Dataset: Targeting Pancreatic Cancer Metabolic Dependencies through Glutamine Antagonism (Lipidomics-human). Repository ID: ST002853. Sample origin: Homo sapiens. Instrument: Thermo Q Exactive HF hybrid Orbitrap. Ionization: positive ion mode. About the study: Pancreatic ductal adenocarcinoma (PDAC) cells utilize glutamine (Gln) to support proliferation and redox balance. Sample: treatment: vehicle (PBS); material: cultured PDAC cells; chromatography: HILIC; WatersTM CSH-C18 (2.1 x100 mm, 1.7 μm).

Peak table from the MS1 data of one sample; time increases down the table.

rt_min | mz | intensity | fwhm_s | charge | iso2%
8.48 | 77.741 | 1.9e4 | 12 | - | -
8.48 | 261.144 | 1.9e4 | 31 | - | -
8.50 | 100.022 | 4.4e4 | 27 | - | -
8.57 | 238.074 | 1.1e5 | 15 | - | -
8.57 | 121.482 | 2.6e4 | 8 | - | -
8.57 | 786.164 | 2.1e4 | 18 | 1 | -
8.57 | 236.898 | 2.0e4 | 19 | - | -
8.57 | 203.276 | 1.9e4 | 21 | - | -
8.59 | 96.958 | 8.4e4 | 36 | - | -
8.59 | 236.952 | 2.0e4 | 38 | - | -
8.61 | 127.123 | 4.3e4 | 28 | - | -
8.61 | 175.072 | 2.8e4 | 12 | - | -
8.66 | 141.051 | 1.4e5 | 36 | - | -
8.66 | 162.929 | 7.0e4 | 34 | - | -
8.66 | 116.002 | 3.2e4 | 42 | - | -
8.66 | 77.775 | 2.4e4 | 15 | - | -
8.66 | 236.897 | 2.2e4 | 33 | - | -
8.68 | 127.050 | 8.3e4 | 14 | - | -
8.68 | 136.950 | 3.0e4 | 30 | - | -
8.68 | 100.040 | 2.9e4 | 19 | - | -
8.68 | 203.956 | 2.6e4 | 34 | - | -
8.68 | 121.483 | 2.4e4 | 7 | - | -
8.70 | 124.041 | 1.3e5 | 38 | - | -
8.70 | 217.118 | 1.2e5 | 19 | 1 | -
8.70 | 155.982 | 4.1e4 | 38 | - | -
8.70 | 195.975 | 3.4e4 | 34 | - | -
8.70 | 218.072 | 1.9e4 | 21 | - | -
8.73 | 137.984 | 7.8e4 | 38 | - | -
8.73 | 171.960 | 6.4e4 | 30 | - | -
8.73 | 202.922 | 4.3e4 | 33 | - | -
8.73 | 148.097 | 4.0e4 | 17 | - | -
8.73 | 174.039 | 3.3e4 | 17 | - | -
8.73 | 212.986 | 2.5e4 | 39 | - | -
8.73 | 304.937 | 2.3e4 | 34 | - | -
8.75 | 197.009 | 6.4e4 | 33 | - | -
8.75 | 130.933 | 3.0e4 | 45 | - | -
8.75 | 144.928 | 2.7e4 | 42 | - | -
8.75 | 184.181 | 2.7e4 | 36 | - | -
8.75 | 186.944 | 2.2e4 | 34 | - | -
8.75 | 120.973 | 2.2e4 | 31 | - | -
8.75 | 382.315 | 1.9e4 | 66 | - | -
8.77 | 122.007 | 3.9e4 | 38 | - | -
8.77 | 100.025 | 2.5e4 | 55 | - | -
8.77 | 121.480 | 2.0e4 | 22 | - | -
8.82 | 84.081 | 1.3e5 | 68 | - | -
8.87 | 212.039 | 1.0e5 | 10 | 1 | -
8.87 | 212.149 | 8.1e4 | 14 | - | -
8.89 | 257.074 | 8.1e4 | 15 | - | -
8.89 | 206.102 | 7.7e4 | 14 | - | -
8.89 | 273.048 | 1.9e4 | 14 | - | -
8.91 | 237.052 | 6.2e4 | 21 | - | -
8.91 | 77.774 | 4.8e4 | 8 | - | -
8.94 | 118.064 | 1.8e5 | 6 | - | -
8.94 | 222.109 | 9.5e4 | 18 | - | -
8.94 | 221.074 | 3.0e4 | 16 | - | -
8.94 | 77.785 | 2.8e4 | 8 | - | -
8.96 | 188.054 | 1.4e5 | 14 | - | -
8.96 | 212.151 | 1.1e5 | 22 | - | -
8.96 | 212.041 | 8.2e4 | 11 | - | -
8.96 | 124.076 | 8.1e4 | 9 | - | -
8.96 | 121.482 | 5.6e4 | 14 | - | -
8.96 | 77.080 | 4.2e4 | 9 | - | -
8.96 | 209.201 | 2.8e4 | 30 | - | -
8.96 | 193.095 | 2.6e4 | 11 | - | -
8.96 | 204.087 | 2.2e4 | 9 | - | -
8.96 | 356.217 | 2.1e4 | 11 | - | -
8.96 | 265.145 | 1.9e4 | 32 | - | -
8.98 | 76.089 | 8.6e4 | 12 | - | -
8.98 | 121.484 | 5.8e4 | 7 | - | -
8.98 | 298.160 | 3.6e4 | 12 | - | -
8.98 | 96.081 | 3.0e4 | 14 | - | -
8.98 | 297.078 | 2.6e4 | 12 | - | -
8.98 | 320.142 | 2.5e4 | 9 | - | -
8.98 | 374.213 | 2.4e4 | 11 | - | -
8.98 | 342.134 | 2.0e4 | 12 | - | -
9.00 | 82.014 | 7.1e4 | 68 | - | -
9.00 | 336.120 | 4.4e4 | 14 | - | -
9.00 | 320.152 | 3.5e4 | 14 | - | -
9.00 | 140.068 | 2.7e4 | 12 | - | -
9.00 | 310.175 | 2.2e4 | 12 | - | -
9.00 | 155.154 | 2.1e4 | 25 | - | -
9.00 | 124.956 | 1.9e4 | 14 | - | -
9.02 | 119.083 | 7.7e4 | 15 | - | -
9.02 | 314.138 | 7.3e4 | 14 | - | -
9.02 | 73.079 | 4.0e4 | 14 | - | -
9.02 | 228.122 | 2.8e4 | 24 | - | -
9.02 | 262.052 | 2.8e4 | 17 | - | -
9.02 | 390.190 | 2.3e4 | 9 | - | -
9.02 | 264.049 | 2.3e4 | 14 | - | -
9.02 | 90.526 | 1.9e4 | 12 | - | -
9.05 | 162.050 | 7.5e4 | 15 | - | -
9.05 | 121.506 | 5.5e4 | 8 | - | -
9.05 | 268.084 | 3.6e4 | 20 | - | -
9.05 | 244.099 | 3.5e4 | 14 | - | -
9.05 | 133.061 | 2.4e4 | 10 | - | -
9.05 | 319.060 | 2.2e4 | 11 | - | -
9.05 | 203.275 | 2.2e4 | 22 | - | -
9.05 | 95.025 | 2.0e4 | 9 | - | -
9.07 | 124.044 | 3.9e4 | 15 | - | -
9.07 | 121.517 | 2.6e4 | 5 | - | -
9.07 | 239.089 | 2.4e4 | 14 | - | -
9.09 | 312.123 | 3.0e4 | 11 | - | -
9.09 | 163.988 | 2.2e4 | 7 | - | -
9.12 | 121.480 | 1.2e5 | 7 | - | -
9.12 | 121.522 | 9.3e4 | 20 | - | -
9.12 | 77.773 | 9.0e4 | 8 | - | -
9.12 | 77.751 | 7.5e4 | 16 | - | -
9.12 | 77.785 | 5.6e4 | 12 | - | -
9.12 | 121.456 | 4.9e4 | 12 | - | -
9.12 | 77.738 | 4.0e4 | 10 | - | -
9.12 | 93.479 | 3.1e4 | 7 | - | -
9.12 | 143.011 | 2.6e4 | 14 | - | -
9.14 | 121.526 | 1.6e5 | 13 | - | -
9.14 | 77.774 | 1.6e5 | 5 | - | -
9.14 | 77.751 | 1.4e5 | 8 | - | -
9.14 | 77.740 | 9.1e4 | 8 | - | -
9.14 | 77.785 | 8.0e4 | 31 | - | -
9.14 | 105.954 | 3.9e4 | 8 | - | -
9.16 | 77.773 | 1.7e5 | 7 | - | -
9.16 | 121.524 | 1.2e5 | 8 | - | -
9.16 | 121.504 | 1.1e5 | 8 | - | -
9.16 | 77.784 | 1.0e5 | 7 | - | -
9.16 | 121.548 | 1.0e5 | 14 | - | -
9.16 | 121.502 | 9.2e4 | 8 | - | -
9.16 | 121.459 | 9.2e4 | 11 | - | -
9.16 | 77.772 | 9.1e4 | 10 | - | -
9.16 | 224.058 | 5.8e4 | 16 | - | -
9.16 | 77.782 | 5.7e4 | 20 | - | -
9.16 | 68.050 | 5.6e4 | 8 | - | -
9.16 | 485.844 | 5.1e4 | 26 | - | -
9.16 | 145.986 | 4.9e4 | 18 | - | -
9.16 | 77.796 | 3.1e4 | 29 | - | -
9.16 | 121.475 | 3.0e4 | 5 | - | -
9.16 | 77.727 | 3.0e4 | 7 | - | -
9.16 | 328.160 | 2.2e4 | 8 | - | -
9.18 | 543.157 | 6.4e4 | 20 | - | -
9.18 | 77.781 | 5.8e4 | 16 | - | -
9.18 | 77.769 | 5.0e4 | 14 | - | -
9.18 | 71.073 | 4.9e4 | 12 | - | -
9.18 | 153.060 | 4.9e4 | 15 | - | -
9.18 | 77.762 | 4.1e4 | 17 | - | -
9.18 | 77.779 | 3.9e4 | 12 | - | -
9.21 | 160.034 | 1.8e5 | 14 | - | -
9.21 | 486.028 | 1.6e5 | 12 | - | -
9.21 | 98.060 | 1.5e5 | 16 | - | -
9.21 | 121.550 | 1.4e5 | 10 | - | -
9.21 | 157.097 | 1.2e5 | 10 | - | -
9.21 | 269.080 | 1.0e5 | 9 | - | -
9.21 | 486.204 | 7.5e4 | 17 | - | -
9.21 | 75.064 | 5.1e4 | 8 | - | -
9.21 | 77.718 | 4.4e4 | 14 | - | -
9.21 | 121.416 | 4.3e4 | 18 | - | -
9.21 | 121.571 | 4.0e4 | 18 | - | -
9.21 | 216.009 | 3.0e4 | 23 | - | -
9.21 | 104.632 | 2.5e4 | 7 | - | -
9.21 | 84.012 | 2.0e4 | 20 | - | -
9.23 | 77.752 | 1.8e5 | 7 | - | -
9.23 | 220.093 | 1.6e5 | 16 | - | -
9.23 | 198.089 | 1.6e5 | 16 | - | -
9.23 | 77.741 | 1.6e5 | 7 | - | -
9.23 | 121.462 | 1.5e5 | 13 | - | -
9.23 | 115.774 | 1.3e5 | 23 | 3 | -
9.23 | 384.143 | 1.2e5 | 10 | - | -
9.23 | 80.050 | 1.2e5 | 17 | - | -
9.23 | 116.369 | 1.2e5 | 21 | - | -
9.23 | 77.730 | 7.9e4 | 14 | - | -
9.23 | 71.063 | 7.9e4 | 9 | - | -
9.23 | 83.061 | 5.7e4 | 27 | - | -
9.23 | 77.797 | 4.5e4 | 19 | - | -
9.23 | 144.066 | 4.1e4 | 13 | - | -
9.23 | 77.761 | 3.6e4 | 22 | - | -
9.23 | 315.029 | 3.3e4 | 7 | - | -
9.23 | 86.973 | 3.3e4 | 22 | - | -
9.23 | 110.060 | 3.1e4 | 31 | - | -
9.23 | 105.222 | 2.6e4 | 10 | - | -
9.23 | 184.181 | 2.6e4 | 13 | - | -
9.23 | 262.034 | 2.5e4 | 14 | - | -
9.25 | 77.786 | 1.6e5 | 8 | - | -
9.25 | 310.106 | 1.4e5 | 12 | - | -
9.25 | 231.133 | 1.3e5 | 8 | - | -
9.25 | 174.160 | 9.6e4 | 27 | - | -
9.25 | 79.042 | 8.1e4 | 16 | - | -
9.25 | 121.439 | 7.3e4 | 10 | - | -
9.25 | 406.125 | 7.1e4 | 12 | - | -
9.25 | 293.047 | 6.9e4 | 5 | - | -
9.25 | 123.090 | 6.2e4 | 9 | - | -
9.25 | 121.538 | 5.8e4 | 14 | - | -
9.25 | 74.024 | 5.7e4 | 9 | - | -
9.25 | 77.768 | 5.7e4 | 16 | - | -
9.25 | 219.019 | 5.6e4 | 17 | - | -
9.25 | 77.780 | 5.4e4 | 16 | - | -
9.25 | 115.865 | 4.4e4 | 17 | - | -
9.25 | 253.115 | 4.3e4 | 5 | - | -
9.25 | 220.233 | 4.3e4 | 16 | - | -
9.25 | 121.534 | 4.2e4 | 20 | - | -
9.25 | 77.809 | 4.2e4 | 17 | - | -
9.25 | 77.778 | 4.1e4 | 20 | - | -
9.25 | 203.139 | 4.0e4 | 14 | - | -
9.25 | 93.481 | 4.0e4 | 12 | - | -
9.25 | 213.094 | 3.8e4 | 20 | - | -
9.25 | 609.097 | 3.7e4 | 8 | - | -
9.25 | 77.757 | 3.4e4 | 16 | - | -
9.25 | 98.995 | 3.1e4 | 20 | - | -
9.25 | 547.164 | 3.1e4 | 27 | - | -
9.25 | 93.480 | 3.0e4 | 14 | - | -
9.25 | 269.011 | 2.8e4 | 13 | - | -
9.27 | 115.775 | 1.7e5 | 13 | 3 | -
9.27 | 77.753 | 1.6e5 | 6 | - | -
9.27 | 115.798 | 1.6e5 | 10 | - | -
9.27 | 327.158 | 1.5e5 | 22 | 1 | -
9.27 | 116.367 | 1.4e5 | 13 | - | -
9.27 | 116.345 | 1.3e5 | 14 | - | -
9.27 | 121.550 | 1.2e5 | 13 | - | -
9.27 | 68.050 | 8.7e4 | 5 | - | -
9.27 | 235.036 | 8.4e4 | 16 | - | -
9.27 | 368.166 | 7.9e4 | 8 | - | -
9.27 | 77.764 | 7.6e4 | 10 | - | -
9.27 | 294.130 | 7.3e4 | 8 | - | -
9.27 | 154.026 | 6.9e4 | 9 | - | -
9.27 | 332.089 | 6.5e4 | 12 | - | -
9.27 | 77.730 | 6.3e4 | 6 | - | -
9.27 | 408.110 | 6.1e4 | 8 | - | -
9.27 | 121.518 | 5.7e4 | 11 | - | -
9.27 | 77.798 | 4.4e4 | 6 | - | -
9.27 | 121.540 | 4.1e4 | 14 | - | -
9.27 | 260.037 | 4.0e4 | 16 | - | -
9.27 | 390.148 | 4.0e4 | 10 | - | -
9.27 | 77.744 | 3.7e4 | 20 | - | -
9.27 | 221.017 | 3.6e4 | 13 | - | -
9.27 | 204.220 | 3.5e4 | 44 | - | -
9.27 | 390.157 | 3.3e4 | 9 | - | -
9.27 | 254.081 | 2.8e4 | 19 | - | -
9.27 | 216.063 | 2.6e4 | 12 | - | -
9.29 | 77.754 | 1.5e5 | 8 | - | -
9.29 | 121.505 | 1.5e5 | 15 | - | -
9.29 | 124.041 | 1.4e5 | 37 | - | -
9.29 | 77.741 | 1.4e5 | 8 | - | -
9.29 | 121.530 | 1.3e5 | 9 | - | -
9.29 | 121.508 | 1.0e5 | 12 | - | -
9.29 | 121.486 | 9.9e4 | 12 | - | -
9.29 | 121.531 | 9.1e4 | 8 | - | -
9.29 | 77.776 | 8.2e4 | 5 | - | -
9.29 | 77.788 | 6.4e4 | 5 | - | -
9.29 | 121.509 | 6.3e4 | 6 | - | -
9.29 | 77.757 | 5.9e4 | 8 | - | -
9.29 | 172.133 | 5.8e4 | 17 | - | -
9.29 | 213.054 | 5.1e4 | 14 | - | -
9.29 | 121.514 | 4.8e4 | 19 | - | -
9.29 | 77.778 | 4.2e4 | 21 | - | -
9.29 | 77.770 | 4.1e4 | 20 | - | -
9.29 | 121.512 | 3.8e4 | 20 | - | -
9.29 | 77.755 | 3.6e4 | 21 | - | -
9.29 | 93.480 | 3.6e4 | 10 | - | -
9.29 | 77.743 | 3.0e4 | 22 | - | -
9.29 | 77.767 | 2.9e4 | 22 | - | -
9.31 | 77.786 | 1.4e5 | 12 | - | -
9.31 | 74.073 | 6.8e4 | 13 | - | -
9.31 | 194.048 | 6.5e4 | 16 | - | -
9.31 | 189.123 | 5.0e4 | 16 | - | -
9.31 | 195.044 | 4.7e4 | 10 | - | -
9.31 | 71.073 | 3.5e4 | 9 | - | -
9.31 | 207.124 | 3.2e4 | 47 | - | -
9.33 | 115.798 | 1.0e5 | 5 | - | -
9.33 | 121.460 | 9.0e4 | 24 | - | -
9.33 | 77.765 | 4.5e4 | 13 | - | -
9.33 | 242.084 | 3.1e4 | 16 | - | -
9.33 | 121.454 | 2.7e4 | 11 | - | -
9.33 | 119.090 | 2.5e4 | 18 | - | -
9.36 | 77.740 | 1.0e5 | 6 | - | -
9.36 | 486.023 | 9.7e4 | 14 | - | -
9.36 | 160.097 | 6.0e4 | 22 | - | -
9.36 | 77.729 | 5.4e4 | 26 | - | -
9.36 | 121.533 | 4.4e4 | 6 | - | -
9.36 | 121.488 | 4.4e4 | 24 | - | -
9.36 | 219.059 | 3.8e4 | 16 | - | -
9.36 | 77.737 | 3.5e4 | 22 | - | -
9.38 | 215.223 | 1.5e5 | 121 | - | -
9.38 | 77.753 | 1.5e5 | 7 | - | -
9.38 | 182.036 | 9.3e4 | 7 | - | -
9.38 | 126.066 | 5.4e4 | 17 | - | -
9.38 | 240.107 | 4.0e4 | 59 | - | -
9.38 | 335.091 | 3.9e4 | 11 | - | -
9.38 | 251.054 | 3.8e4 | 18 | - | -
9.38 | 357.072 | 3.3e4 | 7 | - | -
9.38 | 382.316 | 2.9e4 | 27 | - | -
9.38 | 203.170 | 2.8e4 | 38 | - | -
9.38 | 77.789 | 2.3e4 | 6 | - | -
9.40 | 77.752 | 1.3e5 | 7 | - | -
9.40 | 175.058 | 5.0e4 | 14 | - | -
9.40 | 182.024 | 4.6e4 | 19 | - | -
9.40 | 202.180 | 4.2e4 | 27 | - | -
9.40 | 121.538 | 3.4e4 | 14 | - | -
9.40 | 329.004 | 3.2e4 | 27 | - | -
9.40 | 98.072 | 2.0e4 | 30 | - | -
9.40 | 181.170 | 1.9e4 | 20 | - | -
9.42 | 103.033 | 9.4e4 | 24 | - | -
9.42 | 70.056 | 9.3e4 | 13 | - | -
9.42 | 171.959 | 4.2e4 | 17 | - | -
9.42 | 92.111 | 3.0e4 | 31 | - | -
9.42 | 258.109 | 2.7e4 | 13 | - | -
9.42 | 160.076 | 2.3e4 | 14 | - | -
9.42 | 279.158 | 1.9e4 | 39 | - | -
9.45 | 165.016 | 7.1e4 | 10 | - | -
9.45 | 123.019 | 4.1e4 | 6 | - | -
9.45 | 203.172 | 2.7e4 | 27 | - | -
9.45 | 287.017 | 2.5e4 | 10 | - | -
9.47 | 226.045 | 1.6e5 | 15 | - | -
9.47 | 114.055 | 1.2e5 | 20 | - | -
9.47 | 136.105 | 1.0e5 | 10 | - | -
9.47 | 136.047 | 9.1e4 | 11 | - | -
9.47 | 192.157 | 7.2e4 | 13 | - | -
9.47 | 192.060 | 7.0e4 | 15 | - | -
9.47 | 121.506 | 5.8e4 | 13 | - | -
9.47 | 129.092 | 4.3e4 | 13 | - | -
9.47 | 191.111 | 2.7e4 | 15 | - | -
9.47 | 344.227 | 2.6e4 | 32 | - | -
9.50 | 195.123 | 1.6e5 | 126 | - | -
9.50 | 212.151 | 1.2e5 | 13 | - | -
9.50 | 170.092 | 1.1e5 | 13 | - | -
9.50 | 204.072 | 1.1e5 | 6 | - | -
9.50 | 173.082 | 8.8e4 | 14 | - | -
9.50 | 165.093 | 8.4e4 | 8 | - | -
9.50 | 192.156 | 8.1e4 | 10 | - | -
9.50 | 144.096 | 8.0e4 | 16 | - | -
9.50 | 77.751 | 7.6e4 | 10 | - | -
9.50 | 183.078 | 5.7e4 | 13 | - | -
9.50 | 97.076 | 5.4e4 | 7 | - | -
9.50 | 148.039 | 5.0e4 | 7 | - | -
9.50 | 423.083 | 4.9e4 | 14 | - | -
9.50 | 125.082 | 4.4e4 | 105 | - | -
9.50 | 252.107 | 4.4e4 | 14 | - | -
9.50 | 213.123 | 4.3e4 | 42 | - | -
9.50 | 359.239 | 3.9e4 | 13 | - | -
9.50 | 234.097 | 3.8e4 | 15 | - | -
9.50 | 197.165 | 3.6e4 | 31 | - | -
9.50 | 129.065 | 3.5e4 | 14 | - | -
9.50 | 203.275 | 3.4e4 | 18 | - | -
9.50 | 433.110 | 3.1e4 | 11 | - | -
9.50 | 147.076 | 2.5e4 | 12 | - | -
9.50 | 89.060 | 2.4e4 | 56 | - | -
9.50 | 312.107 | 2.3e4 | 18 | - | -
9.50 | 126.073 | 2.2e4 | 13 | - | -
9.50 | 192.087 | 2.2e4 | 10 | - | -
9.50 | 327.007 | 2.2e4 | 32 | - | -
9.50 | 244.043 | 2.1e4 | 18 | - | -
9.50 | 256.175 | 2.0e4 | 29 | - | -
9.50 | 103.076 | 1.9e4 | 27 | - | -
9.53 | 261.054 | 1.7e5 | 17 | 1 | -
9.53 | 134.060 | 1.4e5 | 9 | - | -
9.53 | 137.060 | 8.0e4 | 13 | - | -
9.53 | 302.081 | 7.9e4 | 15 | - | -
9.53 | 286.103 | 7.7e4 | 17 | - | -
9.53 | 107.049 | 6.8e4 | 11 | - | -
9.53 | 401.101 | 6.2e4 | 11 | - | -
9.53 | 411.128 | 4.7e4 | 8 | - | -
9.53 | 271.081 | 4.6e4 | 15 | - | -
9.53 | 123.020 | 3.6e4 | 9 | - | -
9.53 | 301.047 | 3.5e4 | 20 | - | -
9.53 | 193.095 | 3.5e4 | 14 | - | -
9.53 | 109.076 | 3.4e4 | 94 | - | -
9.53 | 132.081 | 3.1e4 | 17 | - | -
9.53 | 274.091 | 2.7e4 | 12 | - | -
9.53 | 77.039 | 2.6e4 | 13 | - | -
9.53 | 199.075 | 2.6e4 | 15 | - | -
9.53 | 228.232 | 2.5e4 | 18 | - | -
9.53 | 87.100 | 2.5e4 | 55 | - | -
9.53 | 114.072 | 2.5e4 | 19 | - | -
9.53 | 155.070 | 2.4e4 | 13 | - | -
9.53 | 252.049 | 2.3e4 | 19 | - | -
9.53 | 142.086 | 2.2e4 | 21 | - | -
9.53 | 206.081 | 2.0e4 | 8 | - | -
9.55 | 101.070 | 1.2e5 | 14 | - | -
9.55 | 103.055 | 7.7e4 | 15 | - | -
9.55 | 204.087 | 7.4e4 | 16 | - | -
9.55 | 260.020 | 6.1e4 | 19 | - | -
9.55 | 109.065 | 6.0e4 | 11 | - | -
9.55 | 244.129 | 5.2e4 | 16 | - | -
9.55 | 163.054 | 5.0e4 | 41 | - | -
9.55 | 285.020 | 3.9e4 | 19 | - | -
9.55 | 194.113 | 3.7e4 | 15 | - | -
9.55 | 288.203 | 3.4e4 | 15 | - | -
9.55 | 245.077 | 3.3e4 | 15 | - | -
9.55 | 240.142 | 2.6e4 | 10 | - | -
9.55 | 285.069 | 2.5e4 | 19 | - | -
9.55 | 183.040 | 2.4e4 | 11 | - | -
9.55 | 109.102 | 2.3e4 | 39 | - | -
9.55 | 270.047 | 2.3e4 | 13 | - | -
9.55 | 260.196 | 2.2e4 | 14 | - | -
9.55 | 188.071 | 2.2e4 | 15 | - | -
9.55 | 247.128 | 2.0e4 | 21 | - | -
9.55 | 84.012 | 2.0e4 | 5 | - | -
9.57 | 120.053 | 1.2e5 | 15 | - | -
9.57 | 192.061 | 6.6e4 | 9 | - | -
9.57 | 282.002 | 3.3e4 | 16 | - | -
9.57 | 121.462 | 2.5e4 | 11 | - | -
9.57 | 138.055 | 2.4e4 | 15 | - | -
9.57 | 145.069 | 2.3e4 | 9 | - | -
9.57 | 313.175 | 2.0e4 | 18 | - | -
9.59 | 229.079 | 9.7e4 | 16 | - | -
9.59 | 136.047 | 8.6e4 | 9 | - | -
